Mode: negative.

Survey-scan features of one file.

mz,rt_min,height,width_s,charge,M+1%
125.929,10.32,1.6e1,7,-,-
207.831,10.33,1.4e1,4,-,-
339.198,10.33,1.0e1,3,-,-
197.807,10.33,2.7e1,5,-,-
160.840,10.33,2.6e1,7,-,-
162.839,10.33,2.5e1,3,-,-
265.144,10.33,1.1e1,2,-,-
182.877,10.33,5.1e0,4,-,-
134.892,10.35,2.2e1,9,-,-
163.870,10.36,1.3e1,4,-,-
173.866,10.36,1.1e1,6,-,-
190.929,10.36,5.1e0,5,-,-
136.890,10.38,1.3e1,12,-,-
206.967,10.38,1.7e1,2,-,-
174.875,10.38,1.0e1,5,-,-
187.845,10.38,7.1e0,5,-,-
143.989,10.38,5.1e0,4,-,-
418.973,10.39,1.5e1,6,-,-
125.925,10.40,1.6e1,8,-,-
163.846,10.40,1.0e1,4,-,-
249.149,10.41,1.4e1,20,-,-
125.930,10.41,1.0e1,4,-,-
118.920,10.41,6.1e0,3,-,-
143.860,10.42,7.1e0,4,-,-
178.862,10.43,7.1e0,4,-,-
155.865,10.43,6.1e0,2,-,-
199.800,10.44,1.9e1,8,-,-
134.982,10.44,1.0e1,7,-,-
117.922,10.45,2.5e1,4,-,-
170.829,10.45,1.8e1,6,-,-
102.950,10.47,2.0e1,7,-,-
405.264,10.47,1.9e1,10,-,-
123.899,10.47,7.1e0,4,-,-
168.982,10.47,5.1e0,5,-,-
118.924,10.48,1.2e1,9,-,-
160.839,10.49,2.4e1,4,-,-
112.981,10.49,8.3e0,3,-,-
153.874,10.49,1.1e1,4,-,-
162.837,10.50,2.5e1,11,-,-
129.866,10.50,7.1e0,3,-,-
114.930,10.51,1.5e1,6,-,-
183.013,10.51,1.4e1,7,-,-
103.915,10.51,1.3e1,3,-,-
125.923,10.51,9.0e0,7,-,-
125.872,10.52,3.5e1,13,-,-
160.843,10.54,2.7e1,4,-,-
173.869,10.54,1.4e1,8,-,-
485.274,10.54,1.1e1,4,-,-
112.982,10.54,9.1e0,5,-,-
542.724,10.54,4.1e0,3,-,-
174.872,10.54,1.7e1,4,-,-
163.855,10.54,6.4e0,3,-,-
162.983,10.56,8.1e0,6,-,-
135.893,10.56,6.1e0,5,-,-
100.931,10.57,2.5e1,29,-,-
339.202,10.58,1.6e1,5,-,-
103.919,10.58,1.5e1,12,-,-
199.844,10.58,1.4e1,5,-,-
117.929,10.59,2.3e1,4,-,-
187.846,10.59,6.9e0,4,-,-
123.903,10.59,4.1e0,4,-,-
153.870,10.60,1.2e1,2,-,-
114.930,10.60,1.0e1,3,-,-
195.812,10.60,3.1e1,8,-,-
160.838,10.60,2.5e1,6,-,-
129.865,10.60,6.8e0,6,-,-
134.890,10.61,2.4e1,8,-,-
206.971,10.61,1.6e1,6,-,-
144.923,10.62,1.2e1,5,-,-
124.890,10.62,4.1e0,5,-,-
270.868,10.62,4.1e0,5,-,-
137.007,10.63,4.1e1,27,-,-
485.284,10.63,9.1e0,4,-,-
134.989,10.63,7.1e0,7,-,-
101.941,10.64,9.1e0,5,-,-
179.837,10.64,5.1e0,5,-,-
141.866,10.65,1.3e1,6,-,-
199.861,10.65,9.7e0,4,-,-
197.804,10.66,3.1e1,7,-,-
102.948,10.66,1.7e1,4,-,-
199.797,10.66,1.5e1,3,-,-
118.934,10.66,8.1e0,4,-,-
162.979,10.67,1.6e1,9,-,-
179.845,10.67,7.1e0,5,-,-
129.871,10.67,6.1e0,7,-,-
117.923,10.68,2.4e1,5,-,-
122.899,10.68,6.1e0,5,-,-
143.861,10.70,8.9e0,4,-,-
112.987,10.70,7.1e0,7,-,-
102.945,10.71,2.1e1,21,-,-
151.877,10.71,7.2e0,4,-,-
155.862,10.71,5.5e0,7,-,-
180.868,10.72,7.4e0,3,-,-
197.808,10.73,2.6e1,10,-,-
172.824,10.73,1.2e1,3,-,-
164.826,10.73,1.0e1,5,-,-
265.153,10.74,1.4e1,5,-,-
117.926,10.75,2.7e1,22,-,-
173.871,10.75,1.5e1,5,-,-
208.835,10.75,7.8e0,5,-,-
114.934,10.76,1.3e1,7,-,-
145.928,10.76,1.1e1,7,-,-
163.865,10.76,6.9e0,6,-,-
168.836,10.77,1.3e1,7,-,-
112.986,10.77,7.5e0,10,-,-
134.892,10.78,2.5e1,18,-,-
339.193,10.78,1.7e1,4,-,-
143.860,10.78,8.1e0,4,-,-
134.987,10.78,8.1e0,4,-,-
172.828,10.79,1.9e1,5,-,-
195.808,10.80,2.2e1,4,-,-
162.837,10.81,2.7e1,7,-,-
160.839,10.81,2.4e1,7,-,-
141.864,10.81,1.0e1,3,-,-
170.833,10.82,2.0e1,3,-,-
123.898,10.82,6.1e0,5,-,-
201.793,10.82,5.5e0,4,-,-
145.926,10.83,1.1e1,6,-,-
485.271,10.83,7.1e0,5,-,-
199.802,10.84,1.6e1,9,-,-
122.893,10.84,1.2e1,4,-,-
172.867,10.84,1.1e1,8,-,-
112.982,10.84,8.1e0,5,-,-
162.979,10.85,1.8e1,9,-,-
418.958,10.85,9.1e0,7,-,-
125.872,10.86,3.8e1,17,-,-
137.006,10.86,3.0e1,5,-,-
339.201,10.86,1.1e1,5,-,-
164.834,10.86,7.3e0,3,-,-
103.918,10.87,1.3e1,3,-,-
118.994,10.87,4.8e0,3,-,-
127.870,10.87,3.1e1,7,-,-
172.831,10.87,1.7e1,4,-,-
173.866,10.87,1.7e1,5,-,-
143.985,10.87,7.1e0,4,-,-
114.931,10.88,1.6e1,7,-,-
135.899,10.89,1.0e1,5,-,-
177.851,10.89,8.0e0,5,-,-
125.874,10.90,3.2e1,4,-,-
168.829,10.91,9.1e0,5,-,-
205.842,10.92,1.4e1,6,-,-
134.982,10.93,1.1e1,5,-,-
100.930,10.93,2.1e1,5,-,-
103.918,10.94,1.1e1,5,-,-
164.844,10.94,7.8e0,2,-,-
151.875,10.94,6.1e0,4,-,-
418.959,10.95,1.3e1,2,-,-
178.973,10.95,7.1e0,3,-,-
183.011,10.97,1.5e1,11,-,-
153.872,10.98,8.1e0,5,-,-
112.981,10.98,7.1e0,5,-,-
161.846,10.98,6.1e0,3,-,-
127.867,10.98,2.5e1,9,-,-
195.812,10.98,2.4e1,6,-,-
102.948,10.98,1.8e1,9,-,-
118.927,10.98,1.2e1,5,-,-
134.894,10.99,2.6e1,7,-,-
177.841,10.99,6.4e0,7,-,-
168.834,11.00,1.4e1,5,-,-
141.865,11.00,1.1e1,6,-,-
144.922,11.01,1.3e1,3,-,-
163.865,11.01,1.0e1,4,-,-
151.872,11.02,4.1e0,6,-,-
125.923,11.03,2.0e1,5,-,-
114.932,11.04,1.5e1,5,-,-
134.986,11.04,1.1e1,5,-,-
190.920,11.04,7.0e0,4,-,-
164.836,11.04,1.2e1,3,-,-
118.992,11.04,1.1e1,3,-,-
136.886,11.04,1.0e1,7,-,-
406.272,11.04,4.1e0,4,-,-
199.850,11.05,1.0e1,5,-,-
114.928,11.06,7.9e0,5,-,-
117.923,11.07,2.6e1,9,-,-
146.933,11.07,1.4e1,5,-,-
160.842,11.09,2.9e1,18,-,-
102.944,11.09,2.1e1,5,-,-
153.867,11.09,1.1e1,3,-,-
143.863,11.09,9.6e0,5,-,-
145.928,11.09,9.1e0,6,-,-
378.772,11.09,5.1e0,5,-,-
120.899,11.09,4.1e0,3,-,-
137.007,11.09,3.8e1,15,-,-
157.861,11.09,6.1e0,3,-,-
163.859,11.10,1.4e1,4,-,-
207.841,11.10,8.8e0,5,-,-
168.839,11.12,1.4e1,9,-,-
118.929,11.12,7.1e0,4,-,-
100.931,11.13,3.2e1,14,-,-
187.851,11.13,1.3e1,3,-,-
178.979,11.13,5.1e0,4,-,-
134.890,11.14,2.3e1,8,-,-
368.966,11.14,7.1e0,5,-,-
155.869,11.14,6.7e0,5,-,-
146.936,11.15,1.3e1,2,-,-
169.869,11.15,7.1e0,3,-,-
125.928,11.16,2.3e1,8,-,-
163.866,11.16,9.1e0,4,-,-
199.849,11.16,6.1e0,4,-,-
405.264,11.17,2.1e1,13,-,-
141.869,11.17,1.0e1,5,-,-
103.914,11.18,8.6e0,2,-,-
197.808,11.19,3.9e1,8,-,-
162.838,11.19,3.4e1,6,-,-
117.929,11.19,2.6e1,7,-,-
199.808,11.19,1.6e1,4,-,-
168.839,11.19,1.4e1,9,-,-
172.825,11.19,1.4e1,2,-,-
134.988,11.19,1.3e1,4,-,-
339.192,11.19,1.3e1,5,-,-
174.870,11.19,9.4e0,5,-,-
118.923,11.19,6.1e0,3,-,-
262.859,11.20,3.0e0,4,-,-
173.866,11.21,1.0e1,5,-,-
155.863,11.22,7.1e0,6,-,-
160.841,11.23,3.7e1,24,-,-
102.949,11.23,2.5e1,4,-,-
195.809,11.24,3.0e1,15,-,-
206.968,11.24,1.5e1,7,-,-
159.867,11.24,1.2e1,5,-,-
135.895,11.24,9.7e0,5,-,-
170.832,11.26,3.1e1,10,-,-
162.981,11.26,1.2e1,5,-,-
112.987,11.26,5.1e0,3,-,-
129.936,11.26,5.1e0,4,-,-
297.154,11.27,1.7e1,6,-,-
172.875,11.27,9.1e0,11,-,-
206.827,11.27,8.1e0,7,-,-
163.842,11.28,9.2e0,3,-,-
163.872,11.28,5.9e0,3,-,-
125.873,11.29,3.7e1,41,-,-
162.836,11.29,2.9e1,5,-,-
127.870,11.29,2.8e1,44,-,-
195.804,11.30,2.2e1,5,-,-
145.927,11.30,1.5e1,3,-,-
172.834,11.31,2.2e1,10,-,-
143.860,11.31,8.1e0,3,-,-
103.925,11.31,9.1e0,5,-,-
134.893,11.33,2.4e1,8,-,-
117.921,11.34,1.6e1,5,-,-
187.976,11.34,8.1e0,4,-,-
102.946,11.36,2.5e1,16,-,-
163.863,11.37,9.9e0,4,-,-
141.863,11.37,1.4e1,3,-,-
162.839,11.38,3.4e1,9,-,-
118.989,11.38,7.1e0,11,-,-
180.863,11.38,7.1e0,4,-,-
122.895,11.38,6.1e0,4,-,-
145.927,11.41,1.1e1,4,-,-
197.803,11.42,3.3e1,4,-,-
134.892,11.42,2.2e1,9,-,-
406.258,11.42,6.1e0,5,-,-
137.007,11.43,3.3e1,18,-,-
174.865,11.43,8.1e0,6,-,-
293.176,11.43,5.1e0,4,-,-
178.972,11.44,8.9e0,7,-,-
205.844,11.44,7.1e0,5,-,-
162.979,11.45,1.5e1,3,-,-
134.984,11.45,8.1e0,5,-,-
219.855,11.45,4.1e0,4,-,-
100.933,11.46,2.4e1,4,-,-
112.988,11.48,6.5e0,2,-,-
170.831,11.49,2.4e1,7,-,-
174.825,11.49,1.2e1,5,-,-
143.862,11.49,1.1e1,3,-,-
123.906,11.49,6.1e0,6,-,-
137.004,11.50,3.4e1,7,-,-
168.831,11.50,1.8e1,8,-,-
159.865,11.50,1.8e1,8,-,-
195.811,11.51,2.2e1,5,-,-
145.926,11.51,1.1e1,5,-,-
168.835,11.52,1.5e1,4,-,-
101.944,11.52,7.1e0,4,-,-
485.274,11.53,1.2e1,5,-,-
136.888,11.55,1.7e1,3,-,-
146.933,11.55,1.1e1,3,-,-
114.933,11.56,1.7e1,2,-,-
159.870,11.56,9.1e0,7,-,-
368.959,11.56,5.0e0,5,-,-
162.838,11.57,3.0e1,12,-,-
145.932,11.58,1.2e1,9,-,-
141.867,11.58,1.1e1,8,-,-
178.978,11.59,7.1e0,9,-,-
137.009,11.59,3.4e1,6,-,-
297.153,11.59,2.5e1,4,-,-
168.840,11.59,1.5e1,3,-,-
183.013,11.60,1.3e1,4,-,-
207.836,11.60,1.3e1,5,-,-
174.864,11.60,7.1e0,3,-,-
197.802,11.62,3.2e1,7,-,-
136.882,11.64,1.5e1,2,-,-
137.006,11.64,3.1e1,5,-,-
183.015,11.64,1.3e1,4,-,-
134.988,11.65,1.1e1,8,-,-
103.916,11.65,7.9e0,6,-,-
405.256,11.66,2.6e1,8,-,-
205.838,11.66,1.2e1,5,-,-
485.269,11.66,1.1e1,6,-,-
125.870,11.67,2.6e1,4,-,-
297.145,11.67,1.9e1,6,-,-
162.978,11.67,1.5e1,7,-,-
178.975,11.67,9.1e0,6,-,-
197.808,11.69,2.7e1,8,-,-
117.925,11.69,2.5e1,13,-,-
325.176,11.70,9.1e0,7,-,-
161.864,11.71,1.2e1,4,-,-
195.813,11.72,3.0e1,9,-,-
172.833,11.72,2.1e1,5,-,-
174.832,11.72,1.7e1,3,-,-
168.837,11.73,1.5e1,5,-,-
118.994,11.73,9.1e0,5,-,-
143.986,11.73,6.1e0,6,-,-
100.931,11.75,2.9e1,31,-,-
128.930,11.75,8.1e0,4,-,-
206.973,11.77,1.3e1,4,-,-
183.010,11.79,1.1e1,6,-,-
173.864,11.79,5.7e0,4,-,-
195.805,11.80,2.7e1,7,-,-
114.932,11.80,1.1e1,6,-,-
309.175,11.80,7.1e0,6,-,-
137.008,11.80,2.9e1,9,-,-
160.840,11.81,2.6e1,4,-,-
170.833,11.81,2.6e1,14,-,-
187.842,11.81,7.8e0,2,-,-
137.005,11.82,2.3e1,7,-,-
143.862,11.82,6.1e0,4,-,-
178.974,11.83,1.7e1,4,-,-
207.830,11.83,1.4e1,4,-,-
159.869,11.83,1.0e1,4,-,-
157.864,11.83,6.1e0,5,-,-
311.162,11.84,1.1e1,5,-,-
144.919,11.84,9.5e0,9,-,-
134.891,11.85,2.3e1,4,-,-
145.927,11.85,8.1e0,5,-,-
162.838,11.86,2.5e1,18,-,-
199.853,11.86,1.8e1,4,-,-
136.893,11.86,1.3e1,5,-,-
153.868,11.86,9.1e0,4,-,-
153.872,11.87,1.1e1,4,-,-
155.859,11.87,4.1e0,4,-,-
405.257,11.88,2.3e1,8,-,-
216.846,11.88,6.1e0,7,-,-
159.865,11.89,1.2e1,2,-,-
118.925,11.90,1.2e1,5,-,-
127.873,11.91,1.6e1,7,-,-
102.947,11.91,1.5e1,4,-,-
114.931,11.91,1.7e1,4,-,-
143.867,11.91,7.1e0,6,-,-
112.974,11.92,4.1e0,4,-,-
125.874,11.93,3.0e1,7,-,-
164.836,11.94,8.3e0,4,-,-
405.264,11.95,2.4e1,6,-,-
311.166,11.95,1.1e1,4,-,-
155.868,11.95,8.1e0,8,-,-
103.921,11.95,7.1e0,4,-,-
101.926,11.96,1.0e1,2,-,-
136.889,11.97,1.0e1,3,-,-
146.932,11.97,9.8e0,7,-,-
195.811,11.97,2.7e1,8,-,-
199.800,11.97,1.7e1,4,-,-
206.973,11.97,1.3e1,3,-,-
138.877,11.97,7.1e0,2,-,-
178.973,11.97,7.1e0,4,-,-
102.943,11.98,1.9e1,6,-,-
178.980,11.98,1.4e1,4,-,-
125.922,11.98,1.3e1,4,-,-
101.944,11.98,9.1e0,4,-,-
206.827,11.99,1.1e1,4,-,-
161.863,12.02,1.4e1,6,-,-
217.865,12.02,6.1e0,6,-,-
170.831,12.03,2.8e1,5,-,-
129.923,12.03,3.0e0,4,-,-
127.871,12.04,1.8e1,5,-,-
201.804,12.04,6.1e0,6,-,-
134.894,12.05,2.2e1,5,-,-
200.858,12.06,9.1e0,5,-,-
297.143,12.06,6.1e0,6,-,-
100.934,12.07,2.3e1,4,-,-
277.146,12.07,3.0e0,5,-,-
162.983,12.08,1.2e1,7,-,-
163.867,12.08,9.1e0,5,-,-
209.834,12.08,6.1e0,5,-,-
137.007,12.08,3.7e1,14,-,-
125.873,12.08,2.8e1,7,-,-
141.869,12.09,1.2e1,4,-,-
118.989,12.09,7.1e0,4,-,-
187.850,12.09,7.1e0,5,-,-
113.924,12.09,5.1e0,4,-,-
151.874,12.10,6.1e0,7,-,-
134.984,12.11,9.7e0,7,-,-
205.830,12.11,6.1e0,4,-,-
117.926,12.12,2.2e1,9,-,-
164.835,12.12,1.2e1,8,-,-
180.858,12.12,8.1e0,4,-,-
103.919,12.12,7.1e0,6,-,-
293.170,12.12,6.1e0,5,-,-
270.872,12.13,5.1e0,2,-,-
134.892,12.13,2.4e1,6,-,-
172.830,12.13,2.2e1,7,-,-
168.837,12.13,1.9e1,18,-,-
